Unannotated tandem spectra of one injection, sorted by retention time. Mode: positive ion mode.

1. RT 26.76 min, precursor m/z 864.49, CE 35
	(846.56 : 100)
	(708.51 : 53)
	(804.63 : 33)
	(820.61 : 21)
	(845.76 : 17)
	(828.04 : 9)
	(803.91 : 9)
	(834.43 : 7)
	(845.05 : 7)
	(847.57 : 7)
	(749.92 : 6)
	(819.81 : 6)
	(802.59 : 5)
	(664.43 : 5)

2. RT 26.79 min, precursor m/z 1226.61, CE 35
	(1208.79 : 100)
	(836.52 : 80)
	(1209.74 : 51)
	(1207.95 : 42)
	(1098.43 : 35)
	(1080.52 : 24)
	(1191.64 : 23)
	(951.43 : 23)
	(933.43 : 23)
	(1190.57 : 20)
	(723.26 : 16)
	(819.52 : 16)
	(916.27 : 11)
	(805.32 : 10)

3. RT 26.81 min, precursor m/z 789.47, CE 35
	(771.74 : 100)
	(770.93 : 96)
	(745.34 : 31)
	(675.18 : 25)
	(674.43 : 23)
	(660.45 : 22)
	(661.48 : 21)
	(752.80 : 18)
	(742.83 : 17)
	(746.41 : 16)
	(770.30 : 16)
	(673.22 : 15)
	(577.37 : 15)
	(767.00 : 14)

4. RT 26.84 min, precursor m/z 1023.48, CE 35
	(686.41 : 100)
	(1005.29 : 80)
	(1004.33 : 41)
	(1006.37 : 28)
	(849.32 : 26)
	(894.35 : 23)
	(669.42 : 16)
	(978.26 : 14)
	(986.71 : 12)
	(969.87 : 12)
	(997.09 : 11)
	(992.84 : 10)
	(733.39 : 9)
	(996.30 : 9)

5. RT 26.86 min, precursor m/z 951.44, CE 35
	(933.26 : 100)
	(836.62 : 63)
	(932.47 : 47)
	(934.77 : 45)
	(934.15 : 36)
	(915.11 : 22)
	(723.19 : 20)
	(939.76 : 15)
	(805.55 : 15)
	(931.15 : 13)
	(928.46 : 12)
	(925.87 : 12)
	(927.27 : 12)
	(904.95 : 12)

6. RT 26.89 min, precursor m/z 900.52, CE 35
	(825.40 : 100)
	(807.36 : 34)
	(712.35 : 23)
	(882.48 : 16)
	(726.32 : 10)
	(694.32 : 10)
	(881.69 : 9)
	(610.30 : 9)
	(754.37 : 9)
	(736.30 : 8)
	(623.34 : 8)
	(641.32 : 7)
	(808.40 : 6)
	(697.35 : 5)

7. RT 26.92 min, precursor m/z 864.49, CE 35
	(846.51 : 100)
	(708.47 : 52)
	(804.53 : 37)
	(845.64 : 26)
	(820.51 : 23)
	(828.67 : 7)
	(834.48 : 7)
	(802.45 : 7)
	(847.60 : 6)
	(690.36 : 6)
	(827.77 : 6)
	(817.66 : 5)
	(836.45 : 5)
	(664.37 : 4)

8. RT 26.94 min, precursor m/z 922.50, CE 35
	(904.63 : 100)
	(819.51 : 95)
	(903.83 : 62)
	(886.36 : 27)
	(887.51 : 26)
	(847.49 : 24)
	(865.58 : 23)
	(892.69 : 19)
	(905.62 : 14)
	(639.49 : 13)
	(734.62 : 13)
	(807.63 : 11)
	(481.48 : 10)
	(875.93 : 10)

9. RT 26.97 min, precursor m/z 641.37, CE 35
	(623.09 : 100)
	(632.38 : 13)
	(624.29 : 12)
	(526.97 : 11)
	(605.74 : 9)
	(604.62 : 9)
	(631.69 : 8)
	(618.79 : 7)
	(595.65 : 7)
	(622.20 : 7)
	(606.47 : 6)
	(621.09 : 6)
	(513.28 : 5)
	(613.31 : 5)

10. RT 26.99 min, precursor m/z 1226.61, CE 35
	(1208.58 : 100)
	(1209.54 : 83)
	(836.46 : 74)
	(951.52 : 53)
	(1207.96 : 43)
	(1098.36 : 43)
	(1080.68 : 33)
	(1191.32 : 27)
	(1190.13 : 23)
	(723.39 : 21)
	(933.62 : 17)
	(1206.97 : 17)
	(537.18 : 14)
	(690.51 : 14)

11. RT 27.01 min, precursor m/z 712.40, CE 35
	(694.18 : 100)
	(584.33 : 17)
	(695.40 : 12)
	(623.22 : 11)
	(583.37 : 11)
	(597.59 : 10)
	(497.34 : 8)
	(677.47 : 8)
	(665.75 : 7)
	(675.90 : 7)
	(667.12 : 6)
	(692.85 : 5)
	(684.45 : 5)
	(657.95 : 5)

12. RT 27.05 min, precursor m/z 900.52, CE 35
	(825.37 : 100)
	(807.41 : 35)
	(712.25 : 24)
	(882.52 : 16)
	(694.34 : 10)
	(641.34 : 9)
	(726.52 : 9)
	(881.73 : 8)
	(754.34 : 8)
	(736.44 : 7)
	(623.35 : 7)
	(864.54 : 6)
	(697.30 : 6)
	(610.50 : 6)

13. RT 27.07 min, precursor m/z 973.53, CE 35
	(731.40 : 100)
	(956.53 : 62)
	(955.58 : 54)
	(954.68 : 25)
	(845.32 : 18)
	(402.31 : 14)
	(943.66 : 10)
	(937.64 : 8)
	(858.38 : 8)
	(938.50 : 8)
	(714.63 : 7)
	(936.90 : 7)
	(928.70 : 6)
	(730.18 : 6)

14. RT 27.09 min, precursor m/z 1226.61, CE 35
	(1208.48 : 100)
	(836.45 : 70)
	(1207.75 : 52)
	(1080.41 : 45)
	(1098.65 : 30)
	(1209.80 : 24)
	(1209.19 : 24)
	(951.57 : 22)
	(690.35 : 19)
	(1190.04 : 16)
	(801.60 : 15)
	(1081.19 : 12)
	(1187.58 : 12)
	(819.40 : 12)

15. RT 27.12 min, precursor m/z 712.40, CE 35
	(694.22 : 100)
	(584.19 : 16)
	(583.34 : 15)
	(695.38 : 13)
	(676.38 : 9)
	(677.43 : 7)
	(702.94 : 7)
	(666.80 : 6)
	(497.10 : 6)
	(652.33 : 6)
	(669.00 : 6)
	(696.94 : 5)
	(665.80 : 5)
	(597.61 : 5)

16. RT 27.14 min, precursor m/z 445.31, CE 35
	(427.22 : 100)
	(409.23 : 12)
	(401.09 : 4)
	(436.36 : 3)

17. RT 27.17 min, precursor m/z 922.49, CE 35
	(904.34 : 100)
	(819.58 : 86)
	(905.03 : 52)
	(903.72 : 41)
	(887.67 : 32)
	(847.51 : 22)
	(892.43 : 21)
	(885.97 : 21)
	(878.59 : 19)
	(865.42 : 16)
	(808.16 : 13)
	(481.30 : 12)
	(907.96 : 12)
	(635.51 : 12)

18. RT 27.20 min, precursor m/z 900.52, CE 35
	(825.44 : 100)
	(807.48 : 31)
	(712.31 : 27)
	(882.45 : 20)
	(726.44 : 13)
	(881.67 : 10)
	(641.36 : 9)
	(694.30 : 9)
	(736.15 : 8)
	(754.40 : 7)
	(697.37 : 6)
	(623.35 : 6)
	(613.39 : 6)
	(610.47 : 6)

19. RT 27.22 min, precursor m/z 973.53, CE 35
	(731.50 : 100)
	(955.38 : 80)
	(956.69 : 57)
	(730.70 : 19)
	(845.44 : 17)
	(937.59 : 15)
	(402.32 : 14)
	(943.43 : 12)
	(938.55 : 10)
	(858.47 : 9)
	(953.05 : 8)
	(936.75 : 7)
	(929.49 : 7)
	(713.48 : 7)

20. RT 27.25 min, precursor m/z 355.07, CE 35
	(266.99 : 100)
	(337.03 : 79)
	(336.23 : 22)
	(338.05 : 15)
	(327.26 : 14)
	(284.92 : 13)
	(311.11 : 11)
	(298.16 : 10)
	(326.42 : 10)
	(325.07 : 7)
	(225.87 : 7)
	(254.23 : 6)
	(310.23 : 6)
	(320.04 : 5)

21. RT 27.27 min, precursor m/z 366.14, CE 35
	(347.95 : 100)
	(203.98 : 66)
	(138.00 : 60)
	(338.17 : 41)
	(348.94 : 37)
	(167.99 : 33)
	(186.13 : 29)
	(347.17 : 21)
	(227.04 : 20)
	(365.91 : 14)
	(251.16 : 14)
	(199.08 : 13)
	(323.03 : 13)
	(269.30 : 13)

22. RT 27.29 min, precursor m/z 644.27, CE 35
	(458.27 : 100)
	(626.19 : 89)
	(625.40 : 65)
	(634.96 : 38)
	(627.07 : 32)
	(635.84 : 21)
	(634.16 : 16)
	(613.43 : 15)
	(343.31 : 13)
	(601.08 : 13)
	(608.21 : 12)
	(572.30 : 12)
	(623.90 : 12)
	(607.49 : 11)

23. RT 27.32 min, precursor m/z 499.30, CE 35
	(482.39 : 100)
	(255.15 : 35)
	(481.54 : 33)
	(490.44 : 31)
	(480.71 : 29)
	(272.22 : 13)
	(464.12 : 9)
	(489.66 : 7)
	(462.94 : 6)
	(455.12 : 5)
	(465.35 : 5)
	(385.29 : 4)
	(175.06 : 4)
	(456.25 : 4)

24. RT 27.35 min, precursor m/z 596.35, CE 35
	(579.33 : 100)
	(578.28 : 90)
	(212.13 : 37)
	(255.05 : 33)
	(325.20 : 29)
	(577.55 : 22)
	(352.28 : 22)
	(272.13 : 21)
	(560.14 : 19)
	(562.35 : 18)
	(566.14 : 14)
	(586.98 : 14)
	(499.34 : 14)
	(536.55 : 14)

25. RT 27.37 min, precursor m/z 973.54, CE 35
	(731.44 : 100)
	(955.52 : 71)
	(956.59 : 61)
	(954.67 : 34)
	(845.53 : 23)
	(937.35 : 19)
	(402.36 : 14)
	(858.43 : 13)
	(730.39 : 13)
	(942.99 : 12)
	(938.39 : 11)
	(943.65 : 10)
	(572.32 : 9)
	(913.42 : 9)

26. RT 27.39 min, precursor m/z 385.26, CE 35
	(349.21 : 100)
	(175.07 : 84)
	(367.20 : 77)
	(368.15 : 36)
	(366.53 : 30)
	(332.17 : 17)
	(357.17 : 12)
	(384.92 : 11)
	(323.23 : 10)
	(350.16 : 10)
	(341.08 : 9)
	(375.95 : 8)
	(298.09 : 8)
	(157.03 : 6)

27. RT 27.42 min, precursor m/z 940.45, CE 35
	(710.45 : 100)
	(825.46 : 21)
	(922.53 : 13)
	(921.73 : 10)
	(923.55 : 8)
	(693.42 : 7)
	(904.11 : 4)
	(596.42 : 4)
	(906.94 : 4)
	(692.42 : 4)
	(910.32 : 3)
	(927.67 : 3)

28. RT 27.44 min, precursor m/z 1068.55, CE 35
	(710.46 : 100)
	(825.50 : 45)
	(1050.39 : 39)
	(1051.58 : 12)
	(693.41 : 10)
	(1049.26 : 7)
	(596.40 : 7)
	(797.50 : 6)
	(1023.50 : 6)
	(1032.09 : 4)
	(482.44 : 4)
	(1040.73 : 4)
	(1008.42 : 4)
	(692.30 : 4)

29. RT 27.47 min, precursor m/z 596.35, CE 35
	(579.44 : 100)
	(577.90 : 69)
	(578.64 : 55)
	(212.15 : 48)
	(255.15 : 46)
	(325.13 : 38)
	(272.14 : 25)
	(352.18 : 25)
	(482.14 : 24)
	(586.94 : 20)
	(560.07 : 19)
	(368.20 : 15)
	(562.20 : 14)
	(499.41 : 13)

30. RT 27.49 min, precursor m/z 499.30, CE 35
	(482.25 : 100)
	(481.12 : 32)
	(255.20 : 25)
	(490.09 : 23)
	(272.13 : 15)
	(464.27 : 8)
	(490.85 : 7)
	(480.42 : 6)
	(404.75 : 6)
	(254.46 : 5)
	(463.05 : 4)
	(456.18 : 4)
	(454.97 : 4)
	(175.15 : 4)

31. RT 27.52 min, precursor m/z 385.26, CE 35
	(367.11 : 100)
	(349.21 : 73)
	(175.12 : 62)
	(368.07 : 41)
	(384.88 : 17)
	(366.40 : 14)
	(332.23 : 14)
	(357.22 : 12)
	(340.99 : 12)
	(350.11 : 10)
	(323.33 : 9)
	(356.30 : 8)
	(298.29 : 8)
	(158.05 : 6)

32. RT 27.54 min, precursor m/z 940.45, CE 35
	(710.39 : 100)
	(922.41 : 27)
	(825.54 : 24)
	(693.46 : 9)
	(923.53 : 8)
	(921.42 : 6)
	(596.34 : 5)
	(692.40 : 5)
	(909.43 : 5)
	(903.77 : 4)
	(904.54 : 4)
	(919.95 : 3)
	(895.37 : 3)

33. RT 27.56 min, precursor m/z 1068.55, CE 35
	(710.44 : 100)
	(1050.61 : 43)
	(825.44 : 39)
	(1051.71 : 20)
	(1049.65 : 19)
	(693.39 : 12)
	(1032.44 : 9)
	(1023.63 : 6)
	(797.51 : 6)
	(1038.17 : 5)
	(596.53 : 5)
	(912.32 : 5)
	(1033.57 : 5)
	(692.40 : 5)

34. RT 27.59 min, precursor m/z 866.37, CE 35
	(838.39 : 100)
	(847.59 : 97)
	(848.63 : 71)
	(737.44 : 63)
	(822.50 : 54)
	(709.29 : 43)
	(835.33 : 17)
	(821.62 : 16)
	(623.30 : 15)
	(805.68 : 15)
	(626.48 : 14)
	(830.30 : 13)
	(762.17 : 13)
	(802.77 : 12)

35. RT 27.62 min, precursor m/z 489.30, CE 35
	(471.39 : 100)
	(248.13 : 86)
	(470.68 : 43)
	(454.29 : 38)
	(230.14 : 29)
	(343.29 : 24)
	(242.13 : 17)
	(453.04 : 14)
	(459.10 : 12)
	(472.40 : 12)
	(326.18 : 11)
	(436.28 : 9)
	(325.30 : 8)
	(342.62 : 8)

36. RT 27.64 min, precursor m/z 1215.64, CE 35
	(1197.61 : 100)
	(1192.98 : 17)
	(709.37 : 17)
	(1198.72 : 15)
	(1180.71 : 11)
	(1184.17 : 9)
	(1179.93 : 9)
	(1051.64 : 7)
	(610.32 : 7)
	(489.26 : 6)
	(1069.38 : 5)
	(823.47 : 5)
	(1170.93 : 5)
	(1034.49 : 4)

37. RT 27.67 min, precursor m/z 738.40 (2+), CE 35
	(720.09 : 100)
	(489.26 : 67)
	(721.13 : 54)
	(830.50 : 49)
	(1086.63 : 41)
	(588.44 : 37)
	(623.44 : 36)
	(987.45 : 36)
	(1228.50 : 35)
	(958.62 : 33)
	(1100.49 : 32)
	(376.31 : 29)
	(608.31 : 29)
	(970.42 : 29)

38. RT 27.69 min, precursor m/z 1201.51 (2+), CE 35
	(1183.74 : 100)
	(1179.71 : 73)
	(1144.22 : 58)
	(1128.68 : 52)
	(1564.51 : 51)
	(1693.72 : 46)
	(1436.51 : 41)
	(1565.62 : 39)
	(1108.46 : 31)
	(1073.18 : 30)
	(1060.44 : 29)
	(1109.16 : 29)
	(1004.85 : 28)
	(1093.19 : 28)

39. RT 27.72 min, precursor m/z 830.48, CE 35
	(812.64 : 100)
	(813.57 : 77)
	(811.91 : 51)
	(815.76 : 35)
	(342.22 : 32)
	(800.29 : 27)
	(489.30 : 26)
	(814.89 : 24)
	(795.45 : 24)
	(794.37 : 21)
	(809.75 : 20)
	(810.98 : 18)
	(799.24 : 17)
	(785.59 : 16)

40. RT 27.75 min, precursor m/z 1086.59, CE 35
	(1069.57 : 100)
	(1068.59 : 35)
	(1067.96 : 7)
	(1051.62 : 6)
	(581.31 : 4)
	(1067.19 : 4)

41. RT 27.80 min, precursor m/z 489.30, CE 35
	(471.28 : 100)
	(248.16 : 49)
	(454.24 : 23)
	(470.36 : 17)
	(343.33 : 16)
	(230.17 : 15)
	(472.29 : 12)
	(394.95 : 11)
	(453.22 : 10)
	(326.19 : 9)
	(242.17 : 9)
	(445.02 : 9)
	(401.10 : 9)
	(459.25 : 8)

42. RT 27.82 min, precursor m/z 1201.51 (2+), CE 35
	(1183.73 : 100)
	(1184.60 : 95)
	(1045.57 : 92)
	(1128.81 : 65)
	(1436.62 : 47)
	(1144.35 : 44)
	(1005.03 : 37)
	(1046.57 : 36)
	(1179.50 : 35)
	(1564.64 : 33)
	(1157.69 : 33)
	(1137.47 : 32)
	(1565.66 : 32)
	(1180.34 : 31)

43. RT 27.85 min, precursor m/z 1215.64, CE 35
	(1197.55 : 100)
	(1193.04 : 24)
	(709.38 : 17)
	(1198.73 : 16)
	(1184.05 : 13)
	(1180.62 : 11)
	(1162.07 : 9)
	(1179.64 : 9)
	(1171.32 : 8)
	(610.34 : 8)
	(1153.03 : 6)
	(1166.39 : 6)
	(1069.25 : 6)
	(1051.53 : 5)

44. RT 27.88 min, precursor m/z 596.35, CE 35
	(579.21 : 100)
	(578.11 : 92)
	(211.99 : 33)
	(482.14 : 28)
	(325.19 : 25)
	(587.54 : 22)
	(568.29 : 22)
	(586.71 : 20)
	(272.26 : 20)
	(560.02 : 19)
	(574.20 : 18)
	(255.26 : 17)
	(577.22 : 17)
	(352.19 : 17)

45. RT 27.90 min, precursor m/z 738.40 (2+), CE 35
	(720.47 : 100)
	(719.47 : 69)
	(721.42 : 43)
	(489.44 : 33)
	(708.23 : 29)
	(1086.52 : 29)
	(729.09 : 26)
	(709.41 : 26)
	(623.26 : 24)
	(830.56 : 23)
	(497.44 : 21)
	(694.22 : 20)
	(1100.59 : 20)
	(702.05 : 20)

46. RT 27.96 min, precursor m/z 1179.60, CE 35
	(887.51 : 100)
	(758.51 : 63)
	(1135.65 : 61)
	(1161.71 : 60)
	(1162.65 : 28)
	(1160.94 : 26)
	(1143.29 : 22)
	(869.63 : 16)
	(1144.49 : 15)
	(645.45 : 11)
	(930.72 : 11)
	(1149.64 : 10)
	(1134.37 : 10)
	(1115.57 : 9)

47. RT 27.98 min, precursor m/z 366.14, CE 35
	(138.03 : 100)
	(203.98 : 99)
	(347.95 : 84)
	(167.95 : 68)
	(338.14 : 34)
	(186.06 : 31)
	(349.10 : 21)
	(227.06 : 20)
	(347.11 : 15)
	(251.21 : 12)
	(269.20 : 12)
	(125.92 : 12)
	(322.24 : 12)
	(199.01 : 12)

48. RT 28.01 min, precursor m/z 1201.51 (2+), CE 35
	(1183.70 : 100)
	(1045.50 : 66)
	(1179.73 : 65)
	(1144.18 : 51)
	(1564.61 : 46)
	(1005.12 : 35)
	(1157.71 : 31)
	(1138.13 : 27)
	(1129.23 : 26)
	(1565.63 : 25)
	(1436.54 : 24)
	(1184.58 : 24)
	(1093.31 : 22)
	(1109.23 : 22)

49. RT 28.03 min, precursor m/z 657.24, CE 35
	(639.25 : 100)
	(638.41 : 88)
	(648.01 : 48)
	(366.21 : 36)
	(647.07 : 33)
	(626.55 : 32)
	(634.63 : 22)
	(542.86 : 21)
	(640.12 : 19)
	(629.46 : 18)
	(620.34 : 18)
	(204.09 : 17)
	(528.14 : 17)
	(621.18 : 16)

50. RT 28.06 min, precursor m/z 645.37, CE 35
	(627.25 : 100)
	(628.39 : 62)
	(458.20 : 24)
	(635.67 : 16)
	(626.10 : 11)
	(459.27 : 9)
	(610.46 : 7)
	(636.55 : 7)
	(615.07 : 7)
	(600.59 : 6)
	(531.03 : 5)
	(608.99 : 5)
	(622.93 : 5)
	(599.67 : 5)

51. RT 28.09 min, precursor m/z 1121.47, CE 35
	(1104.46 : 100)
	(1103.43 : 67)
	(588.38 : 59)
	(1077.49 : 30)
	(1030.35 : 24)
	(603.07 : 21)
	(585.07 : 21)
	(716.23 : 17)
	(516.12 : 17)
	(494.17 : 16)
	(1086.48 : 13)
	(1091.48 : 10)
	(534.06 : 9)
	(425.19 : 8)

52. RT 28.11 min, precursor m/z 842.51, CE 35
	(824.66 : 100)
	(823.92 : 82)
	(798.44 : 50)
	(436.14 : 30)
	(825.63 : 23)
	(728.09 : 18)
	(806.18 : 16)
	(571.30 : 15)
	(535.31 : 15)
	(812.82 : 14)
	(553.46 : 12)
	(272.23 : 12)
	(454.11 : 12)
	(821.65 : 12)

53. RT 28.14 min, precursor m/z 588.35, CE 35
	(571.21 : 100)
	(570.13 : 78)
	(578.92 : 26)
	(569.38 : 22)
	(558.30 : 19)
	(272.20 : 17)
	(565.60 : 14)
	(371.19 : 14)
	(543.06 : 14)
	(566.37 : 13)
	(553.49 : 12)
	(542.01 : 11)
	(552.75 : 10)
	(554.47 : 9)

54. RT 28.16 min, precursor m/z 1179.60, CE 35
	(1161.80 : 100)
	(758.54 : 71)
	(887.62 : 69)
	(1160.97 : 50)
	(1135.69 : 44)
	(1162.76 : 31)
	(1134.95 : 22)
	(1152.17 : 21)
	(1143.49 : 21)
	(1064.83 : 14)
	(869.70 : 14)
	(1119.12 : 13)
	(1144.71 : 11)
	(1149.47 : 11)

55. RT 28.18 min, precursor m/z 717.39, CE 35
	(699.44 : 100)
	(700.37 : 40)
	(698.71 : 31)
	(588.39 : 26)
	(707.98 : 10)
	(697.81 : 9)
	(602.73 : 9)
	(681.45 : 8)
	(687.47 : 7)
	(680.78 : 6)
	(686.76 : 6)
	(682.47 : 6)
	(695.45 : 5)
	(694.47 : 5)

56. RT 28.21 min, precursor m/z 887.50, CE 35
	(869.50 : 100)
	(758.46 : 25)
	(868.49 : 22)
	(843.68 : 22)
	(842.66 : 16)
	(850.87 : 12)
	(867.79 : 12)
	(866.65 : 11)
	(857.35 : 11)
	(851.60 : 11)
	(772.83 : 10)
	(656.29 : 8)
	(841.88 : 7)
	(875.86 : 7)

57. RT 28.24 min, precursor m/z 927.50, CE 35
	(910.50 : 100)
	(909.43 : 37)
	(359.27 : 31)
	(569.23 : 26)
	(406.12 : 20)
	(892.55 : 18)
	(293.03 : 17)
	(634.37 : 13)
	(637.22 : 12)
	(395.10 : 11)
	(541.20 : 11)
	(654.26 : 11)
	(651.36 : 9)
	(524.28 : 8)

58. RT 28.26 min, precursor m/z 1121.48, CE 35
	(1104.57 : 100)
	(588.36 : 56)
	(1103.57 : 53)
	(1077.71 : 26)
	(1030.50 : 22)
	(516.20 : 21)
	(716.09 : 21)
	(585.17 : 21)
	(603.13 : 20)
	(494.11 : 19)
	(1077.08 : 13)
	(1091.51 : 13)
	(1102.61 : 11)
	(534.12 : 9)

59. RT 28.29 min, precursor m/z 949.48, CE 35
	(793.41 : 100)
	(931.51 : 44)
	(889.61 : 27)
	(888.96 : 7)
	(930.80 : 6)
	(775.41 : 4)
	(932.51 : 4)

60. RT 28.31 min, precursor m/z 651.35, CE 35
	(359.23 : 100)
	(634.35 : 72)
	(633.37 : 37)
	(293.12 : 33)
	(632.64 : 26)
	(616.25 : 19)
	(342.33 : 14)
	(641.52 : 14)
	(406.20 : 11)
	(615.08 : 10)
	(265.05 : 10)
	(605.42 : 10)
	(621.10 : 8)
	(477.24 : 7)

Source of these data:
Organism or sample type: Homo sapiens
Acquired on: Thermo LTQ XL
Material: sweat
Treatment: exercise on treadmill
Fraction: gel slice 1
Method: gel loaded with 175ug_Peptide
Run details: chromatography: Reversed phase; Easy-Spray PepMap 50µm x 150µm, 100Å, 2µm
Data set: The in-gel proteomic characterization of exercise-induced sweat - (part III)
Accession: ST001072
